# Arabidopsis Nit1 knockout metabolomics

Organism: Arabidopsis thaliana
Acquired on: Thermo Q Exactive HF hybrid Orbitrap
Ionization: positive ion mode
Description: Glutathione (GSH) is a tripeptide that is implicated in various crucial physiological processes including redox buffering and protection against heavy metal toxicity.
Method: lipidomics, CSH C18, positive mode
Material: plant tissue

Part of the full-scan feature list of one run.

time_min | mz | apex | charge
4.03 | 537.416 | 6.2e5 | -
4.03 | 184.125 | 4.9e5 | -
4.03 | 772.549 | 1.9e6 | 1
4.04 | 599.504 | 4.9e6 | 1
4.04 | 860.557 | 4.8e6 | 1
4.04 | 392.778 | 4.1e6 | 2
4.04 | 942.616 | 2.9e6 | 1
4.04 | 750.507 | 1.8e6 | 1
4.04 | 816.540 | 8.1e5 | 1
4.04 | 281.165 | 6.2e5 | -
4.05 | 859.535 | 1.9e6 | -
4.05 | 802.597 | 1.6e6 | 1
4.05 | 855.500 | 1.5e6 | 1
4.05 | 338.342 | 9.3e5 | 1
4.05 | 947.571 | 7.5e5 | 1
4.05 | 780.517 | 6.8e5 | 1
4.05 | 408.774 | 5.5e5 | -
4.05 | 908.525 | 5.3e5 | -
4.05 | 390.763 | 7.3e5 | 2
4.05 | 824.542 | 6.8e5 | 1
4.05 | 182.128 | 5.7e5 | -
4.06 | 769.487 | 4.5e6 | 1
4.06 | 959.571 | 1.7e6 | 1
4.06 | 599.469 | 1.7e6 | 1
4.06 | 410.778 | 1.4e6 | 2
4.06 | 300.145 | 9.2e5 | -
4.06 | 540.235 | 9.1e5 | 1
4.06 | 818.533 | 8.0e5 | 1
4.06 | 536.412 | 7.1e5 | -
4.06 | 437.411 | 5.7e5 | -
4.06 | 478.390 | 5.7e5 | -
4.06 | 881.516 | 5.6e5 | 1
4.06 | 563.468 | 5.4e5 | 1
4.06 | 807.546 | 5.2e5 | -
4.07 | 783.503 | 4.9e6 | 1
4.07 | 820.550 | 4.4e6 | 1
4.07 | 131.163 | 1.2e6 | -
4.07 | 535.411 | 1.0e6 | -
4.07 | 563.443 | 8.7e5 | 1
4.07 | 806.582 | 8.2e5 | 1
4.07 | 436.343 | 8.1e5 | -
4.07 | 622.445 | 7.7e5 | 1
4.07 | 187.058 | 5.5e5 | -
4.07 | 242.121 | 5.2e5 | -
4.07 | 187.062 | 7.3e5 | -
4.07 | 188.055 | 5.6e5 | -
4.08 | 780.481 | 7.5e5 | 1
4.08 | 381.316 | 5.5e5 | -
4.09 | 752.532 | 9.6e5 | 1
4.09 | 726.508 | 7.7e5 | 1
4.09 | 816.577 | 6.6e5 | 1
4.10 | 722.535 | 1.7e6 | 1
4.10 | 214.102 | 1.1e6 | -
4.10 | 832.571 | 9.8e5 | 1
4.10 | 219.048 | 5.9e5 | -
4.10 | 427.394 | 5.6e5 | -
4.10 | 561.452 | 3.6e6 | 1
4.10 | 768.564 | 3.4e6 | 1
4.10 | 695.466 | 3.3e6 | 1
4.10 | 324.217 | 2.8e6 | 1
4.10 | 597.489 | 2.2e6 | 1
4.10 | 236.168 | 1.6e6 | -
4.10 | 232.120 | 1.1e6 | -
4.10 | 551.425 | 9.6e5 | 1
4.10 | 476.432 | 9.4e5 | 1
4.10 | 216.095 | 8.3e5 | -
4.10 | 311.258 | 8.0e5 | 1
4.10 | 798.565 | 6.8e5 | 1
4.10 | 399.348 | 5.6e5 | 1
4.10 | 543.442 | 5.6e5 | 1
4.10 | 307.227 | 5.1e5 | -
4.11 | 717.448 | 2.8e6 | 1
4.11 | 800.581 | 9.4e5 | 1
4.11 | 785.514 | 8.9e5 | 1
4.11 | 366.264 | 8.1e5 | -
4.11 | 561.488 | 7.9e5 | 1
4.11 | 838.544 | 7.5e5 | 1
4.11 | 200.074 | 7.2e5 | -
4.11 | 350.255 | 6.4e5 | -
4.11 | 816.539 | 5.1e5 | -
4.12 | 792.559 | 2.1e6 | -
4.12 | 301.141 | 1.0e6 | 1
4.12 | 408.773 | 7.7e5 | 2
4.12 | 156.113 | 7.3e5 | -
4.12 | 795.504 | 1.0e6 | 1
4.12 | 739.431 | 5.0e5 | 1
4.13 | 776.521 | 2.4e6 | 1
4.13 | 724.492 | 1.3e6 | 1
4.13 | 750.505 | 1.1e6 | 1
4.13 | 802.595 | 9.6e5 | 1
4.14 | 214.080 | 1.0e6 | -
4.14 | 217.089 | 9.3e5 | -
4.14 | 159.031 | 7.4e5 | -
4.15 | 776.233 | 2.7e6 | 1
4.15 | 182.128 | 5.0e5 | -
4.15 | 909.555 | 2.0e6 | 1
4.15 | 812.581 | 1.4e6 | 1
4.15 | 893.590 | 1.2e6 | 1
4.15 | 968.632 | 8.3e5 | 1
4.15 | 521.457 | 7.4e5 | 1
